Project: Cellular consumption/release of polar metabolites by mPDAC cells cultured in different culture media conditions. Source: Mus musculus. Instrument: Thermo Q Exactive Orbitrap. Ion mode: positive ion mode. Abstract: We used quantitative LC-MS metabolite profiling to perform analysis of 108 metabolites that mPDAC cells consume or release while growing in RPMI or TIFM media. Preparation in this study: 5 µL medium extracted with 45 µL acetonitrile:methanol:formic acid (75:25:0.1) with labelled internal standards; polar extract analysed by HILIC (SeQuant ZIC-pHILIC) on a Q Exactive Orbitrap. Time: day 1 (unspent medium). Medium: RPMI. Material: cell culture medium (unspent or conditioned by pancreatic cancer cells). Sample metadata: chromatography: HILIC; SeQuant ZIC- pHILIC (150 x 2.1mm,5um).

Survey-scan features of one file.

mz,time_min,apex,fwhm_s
335.116,4.12,7.5e4,10
156.139,4.12,7.2e4,19
350.415,4.12,7.2e4,17
325.228,4.12,7.2e4,25
233.092,4.12,7.1e4,14
423.999,4.12,6.3e4,10
294.448,4.12,5.9e4,19
351.036,4.12,5.4e4,8
346.145,4.12,5.1e4,8
217.119,4.12,5.0e4,13
469.810,4.12,5.0e4,14
158.611,4.12,4.9e4,16
320.607,4.12,4.6e4,6
211.764,4.12,4.4e4,11
197.556,4.12,4.4e4,18
295.166,4.12,4.4e4,23
136.105,4.12,4.3e4,11
365.207,4.12,4.3e4,6
169.098,4.14,9.1e4,16
159.568,4.14,8.7e4,14
233.114,4.14,7.7e4,17
753.780,4.14,6.4e4,12
405.200,4.14,6.4e4,92
164.113,4.14,6.1e4,17
221.040,4.14,5.6e4,16
662.495,4.14,5.2e4,13
121.040,4.16,2.2e5,10
172.089,4.16,2.1e5,14
159.566,4.16,1.2e5,10
216.160,4.16,8.8e4,28
221.142,4.16,7.3e4,30
192.135,4.16,7.1e4,14
130.061,4.16,6.7e4,10
681.483,4.16,5.6e4,57
159.624,4.16,5.6e4,13
512.505,4.16,5.4e4,18
294.207,4.16,4.3e4,11
250.887,4.16,4.3e4,8
377.146,4.18,1.8e5,13
205.091,4.18,9.0e4,14
701.631,4.18,7.7e4,48
310.239,4.18,6.1e4,7
212.150,4.18,5.7e4,70
441.389,4.18,4.8e4,19
540.536,4.18,4.7e4,53
163.089,4.20,9.3e4,17
164.092,4.20,7.4e4,19
250.178,4.20,5.1e4,31
137.108,4.20,4.8e4,61
119.072,4.22,1.2e5,22
168.066,4.22,9.9e4,16
240.192,4.22,9.5e4,23
546.401,4.22,5.1e4,32
165.105,4.24,1.4e5,15
232.155,4.24,5.8e4,24
353.267,4.24,4.7e4,23
180.102,4.24,4.5e4,21
258.147,4.26,4.7e4,19
328.140,4.28,1.8e5,18
176.092,4.28,1.1e5,25
192.102,4.28,4.4e4,17
220.064,4.28,4.4e4,16
191.104,4.28,4.3e4,16
238.108,4.30,3.6e5,15
146.082,4.30,1.6e5,33
245.125,4.32,9.6e4,15
124.040,4.34,6.5e4,13
247.124,4.34,6.1e4,15
316.118,4.36,4.9e4,21
209.102,4.38,3.1e5,15
77.070,4.38,8.1e4,16
226.149,4.38,4.3e4,13
226.129,4.40,3.2e5,16
274.108,4.42,5.3e4,16
231.084,4.44,6.4e4,12
206.082,4.46,9.5e4,16
130.065,4.46,6.3e4,16
205.074,4.46,5.1e4,13
237.137,4.48,8.5e4,16
133.064,4.48,5.0e4,19
219.135,4.50,1.8e5,16
163.098,4.50,6.7e4,19
282.127,4.52,5.8e5,17
278.138,4.52,4.8e5,17
70.780,4.52,7.1e4,15
378.072,4.52,5.8e4,17
198.135,4.52,5.6e4,15
281.116,4.52,5.6e4,19
386.101,4.52,5.5e4,16
387.097,4.54,2.2e5,18
281.202,4.54,1.2e5,22
268.105,4.54,1.2e5,17
323.175,4.54,1.0e5,15
177.124,4.56,9.4e4,16
174.113,4.56,9.2e4,18
145.061,4.56,5.1e4,18
370.234,4.56,4.5e4,48
172.097,4.58,1.2e5,29
281.123,4.58,5.8e4,15
283.136,4.60,1.2e5,18
